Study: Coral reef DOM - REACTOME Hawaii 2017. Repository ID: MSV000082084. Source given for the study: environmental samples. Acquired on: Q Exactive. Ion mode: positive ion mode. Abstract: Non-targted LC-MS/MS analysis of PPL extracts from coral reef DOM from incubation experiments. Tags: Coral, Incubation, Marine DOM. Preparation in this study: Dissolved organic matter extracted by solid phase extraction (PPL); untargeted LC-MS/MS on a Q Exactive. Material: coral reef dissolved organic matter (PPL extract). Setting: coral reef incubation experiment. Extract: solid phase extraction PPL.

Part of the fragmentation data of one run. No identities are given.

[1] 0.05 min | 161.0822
mass: [79.0293, 92.0495, 93.0448, 95.0605, 96.0444, 119.0605, 120.0557, 121.0636, 134.0714, 161.0824]
relInt: [998, 1011, 5522, 1673, 2261, 1786, 8402, 2261, 1886, 9999]

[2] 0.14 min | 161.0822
mass: [79.0293, 93.0448, 95.0605, 96.0444, 111.0554, 119.0605, 120.0557, 121.0635, 134.0714, 161.0824]
relInt: [969, 5873, 1714, 2705, 1045, 2252, 9267, 2549, 1908, 9999]

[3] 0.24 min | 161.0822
mass: [92.0496, 93.0448, 95.0604, 96.0444, 111.0554, 119.0605, 120.0557, 121.0635, 134.0714, 161.0824]
relInt: [1170, 5795, 1722, 2489, 1092, 2013, 8490, 2486, 1877, 9999]

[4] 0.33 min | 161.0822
mass: [79.0293, 93.0448, 95.0604, 96.0444, 111.0553, 119.0605, 120.0557, 121.0636, 134.0714, 161.0824]
relInt: [1119, 5502, 1687, 2329, 992, 1892, 8407, 2541, 1778, 9999]

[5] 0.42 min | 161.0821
mass: [79.0293, 93.0447, 95.0604, 96.0443, 111.0553, 119.0604, 120.0556, 121.0634, 134.0712, 161.0823]
relInt: [1116, 5820, 1907, 2514, 1037, 2268, 8954, 2719, 1922, 9999]

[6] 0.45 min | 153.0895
mass: [83.0605, 94.0526, 110.0713, 111.0793, 126.0424, 153.0899]
relInt: [278, 502, 9999, 923, 1167, 367]

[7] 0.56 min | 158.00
mass: [78.9972, 97.0076, 102.0219, 106.9920, 125.0025, 130.0165, 158.0027]
relInt: [993, 4304, 276, 4831, 9999, 601, 210]

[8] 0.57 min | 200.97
mass: [84.9597, 102.9702, 116.9883, 134.9988, 144.9831, 153.0095, 162.9938, 172.9781, 190.9887, 200.9729]
relInt: [2583, 425, 391, 2237, 270, 859, 2148, 1141, 9999, 2390]

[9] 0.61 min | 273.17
mass: [80.9480, 82.9450, 90.9764, 96.9218, 98.9190, 164.9211, 273.1669]
relInt: [687, 429, 305, 8622, 3330, 270, 9999]

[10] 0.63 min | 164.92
mass: [91.0543, 92.0575, 119.0492, 120.0526, 122.0682, 137.0596, 138.0631, 164.9206]
relInt: [200, 355, 633, 1925, 63, 157, 460, 9999]

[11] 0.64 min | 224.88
mass: [107.0492, 135.0440, 164.9205, 166.9155, 180.1020, 194.1176]
relInt: [212, 1206, 4553, 537, 9999, 435]

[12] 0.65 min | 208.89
mass: [91.0541, 105.0698, 106.0731, 119.0491, 133.0647, 134.0680, 151.0753, 152.0787, 164.0786, 164.1069]
relInt: [334, 495, 836, 1393, 322, 868, 1117, 2907, 425, 9999]
